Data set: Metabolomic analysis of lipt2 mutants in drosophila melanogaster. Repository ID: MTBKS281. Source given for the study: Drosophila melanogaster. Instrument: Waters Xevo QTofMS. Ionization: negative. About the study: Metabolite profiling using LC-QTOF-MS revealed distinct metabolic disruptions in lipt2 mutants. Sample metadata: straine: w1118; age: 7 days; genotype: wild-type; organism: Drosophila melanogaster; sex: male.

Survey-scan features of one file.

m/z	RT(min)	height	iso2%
61.017	0.12	3.0e0	-
238.991	0.14	5.8e0	-
128.960	0.15	1.9e1	-
119.036	0.15	1.4e1	-
112.984	0.16	1.1e1	-
160.938	0.16	1.0e1	-
108.903	0.17	1.8e1	-
254.968	0.17	5.1e0	-
89.020	0.18	4.1e0	-
234.986	0.19	6.0e0	-
299.008	0.19	4.1e0	-
125.043	0.19	3.0e0	-
104.958	0.21	4.1e0	-
112.896	0.21	3.0e0	-
120.934	0.22	4.1e0	-
178.950	0.22	3.0e0	-
112.989	0.23	9.1e0	-
110.903	0.25	1.3e1	-
89.029	0.28	5.1e0	-
192.958	0.29	8.1e0	-
120.926	0.30	5.5e0	-
135.041	0.30	2.0e0	-
240.963	0.31	1.1e1	-
72.946	0.33	1.3e1	-
244.976	0.35	6.1e0	-
120.930	0.35	5.1e0	-
89.026	0.35	4.1e0	-
128.964	0.36	1.6e1	-
74.940	0.36	5.1e0	-
60.017	0.37	3.0e0	-
132.946	0.38	2.6e1	-
134.945	0.38	1.1e1	-
120.039	0.38	3.0e0	-
134.055	0.40	2.0e0	-
110.904	0.42	1.4e1	-
119.036	0.42	1.2e1	-
102.956	0.42	7.1e0	-
72.944	0.43	1.4e1	-
172.830	0.43	7.1e0	-
202.986	0.44	1.8e1	-
181.075	0.44	1.1e1	-
240.972	0.47	1.2e1	-
119.033	0.47	1.1e1	-
92.930	0.47	1.1e1	-
94.928	0.47	6.1e0	-
170.837	0.50	8.1e0	-
108.904	0.52	1.9e1	-
134.943	0.56	2.3e1	-
112.987	0.57	1.9e1	-
156.104	0.57	7.1e0	-
181.072	0.58	2.2e1	-
112.983	0.58	1.3e1	-
102.958	0.58	9.6e0	-
128.958	0.59	1.9e1	-
120.932	0.59	6.1e0	-
550.903	0.60	1.3e1	-
410.911	0.60	1.2e1	-
600.927	0.61	2.8e1	-
306.987	0.61	2.6e1	-
404.974	0.61	2.6e1	-
714.879	0.61	2.6e1	-
118.970	0.61	1.3e1	-
312.929	0.61	1.3e1	-
698.906	0.63	2.6e1	-
145.102	0.63	2.5e1	-
322.007	0.63	1.2e1	-
224.029	0.63	8.1e0	-
323.970	0.63	5.1e0	-
452.922	0.64	2.4e1	-
289.992	0.64	2.2e1	-
144.972	0.64	1.7e1	-
243.071	0.64	1.7e1	-
615.923	0.64	1.3e1	-
398.980	0.64	6.1e0	-
274.021	0.65	1.9e1	-
454.008	0.65	1.9e1	-
143.976	0.65	1.4e1	-
227.096	0.65	1.0e1	-
451.931	0.65	4.9e0	-
369.064	0.66	2.8e1	-
494.957	0.66	2.2e1	-
467.035	0.66	2.2e1	-
387.966	0.66	1.6e1	-
469.982	0.66	1.1e1	-
448.138	0.67	1.1e1	-
709.996	0.67	6.2e0	-
514.022	0.68	1.0e1	-
209.083	0.68	5.1e0	-
238.029	0.70	2.4e1	-
229.990	0.70	1.1e1	-
153.082	0.71	2.1e1	-
168.081	0.72	1.3e1	-
309.134	0.72	1.2e1	-
109.043	0.74	1.1e1	-
411.996	0.75	9.1e0	-
308.033	0.78	1.8e1	-
85.030	0.78	1.4e1	-
206.102	0.79	5.1e0	-
83.018	0.79	4.1e0	-
499.110	0.84	8.3e0	-
122.987	0.85	4.1e0	-
323.079	0.87	2.8e1	-
422.145	0.87	6.1e0	-
702.187	0.88	2.8e1	-
225.055	0.88	1.0e1	-
116.927	0.91	1.7e1	-
157.995	0.91	1.5e1	-
202.090	0.91	9.1e0	-
72.945	0.92	2.3e1	-
237.984	0.92	1.0e1	-
450.042	0.92	9.1e0	-
99.011	0.92	6.1e0	-
187.997	0.92	6.1e0	-
637.112	0.92	5.1e0	-
401.134	0.93	1.5e1	-
132.950	0.94	1.6e1	-
74.940	0.94	6.1e0	-
210.976	0.94	6.1e0	-
202.031	0.95	1.9e1	-
187.008	0.95	1.8e1	-
112.986	0.98	8.1e0	-
143.979	0.98	4.1e0	-
380.083	0.98	3.0e0	-
158.988	0.99	2.3e1	-
144.033	1.00	2.0e0	-
71.013	1.03	7.5e0	-
156.099	1.03	6.1e0	-
190.056	1.06	2.7e1	-
111.020	1.06	1.5e1	-
60.020	1.06	7.3e0	-
145.065	1.06	6.8e0	-
120.928	1.08	6.1e0	-
202.093	1.09	1.0e1	-
108.902	1.10	2.5e1	-
119.034	1.10	2.0e1	-
116.973	1.10	1.8e1	-
134.892	1.12	2.0e1	-
128.963	1.12	1.8e1	-
110.901	1.12	1.7e1	-
134.949	1.12	9.1e0	-
197.942	1.12	3.0e0	-
170.839	1.13	1.3e1	-
199.804	1.13	1.3e1	-
226.994	1.14	1.6e1	-
240.970	1.14	1.4e1	-
92.932	1.14	7.1e0	-
132.948	1.15	2.6e1	-
200.096	1.15	1.2e1	-
88.046	1.15	4.1e0	-
220.917	1.15	2.0e0	-
396.988	1.15	2.0e0	-
181.067	1.16	9.1e0	-
197.808	1.17	1.9e1	-
89.026	1.17	1.0e1	-
188.974	1.17	5.1e0	-
116.930	1.19	1.7e1	-
182.957	1.19	2.0e0	-
87.013	1.19	2.0e0	-
215.032	1.20	1.5e1	-
187.011	1.20	8.1e0	-
199.808	1.20	7.1e0	-
146.080	1.21	1.2e1	-
179.060	1.22	1.4e1	-
88.039	1.22	4.1e0	-
139.887	1.22	3.0e0	-
116.975	1.23	1.0e1	-
158.993	1.24	2.4e1	-
181.072	1.24	9.1e0	-
376.102	1.26	1.4e1	-
192.964	1.26	5.1e0	-
539.143	1.26	2.0e0	-
118.969	1.28	1.0e1	-
200.097	1.28	1.0e1	-
187.014	1.28	6.1e0	-
179.056	1.29	1.0e1	-
92.931	1.30	7.1e0	-
144.975	1.30	6.1e0	-
120.931	1.30	6.1e0	-
128.959	1.31	1.8e1	-
156.098	1.31	7.1e0	-
125.041	1.31	3.0e0	-
158.990	1.33	2.6e1	-
119.037	1.34	1.1e1	-
376.094	1.36	8.1e0	-
145.070	1.36	6.1e0	-
202.031	1.36	4.1e0	-
116.926	1.37	1.6e1	-
78.962	1.37	9.1e0	-
119.928	1.37	2.0e0	-
134.943	1.40	1.1e1	-
89.029	1.40	6.1e0	-
108.904	1.41	1.6e1	-
112.897	1.41	4.1e0	-
202.989	1.42	1.6e1	-
151.035	1.42	5.1e0	-
128.003	1.42	3.0e0	-
148.047	1.43	5.1e0	-
92.929	1.44	6.1e0	-
132.946	1.47	1.7e1	-
144.979	1.47	4.1e0	-
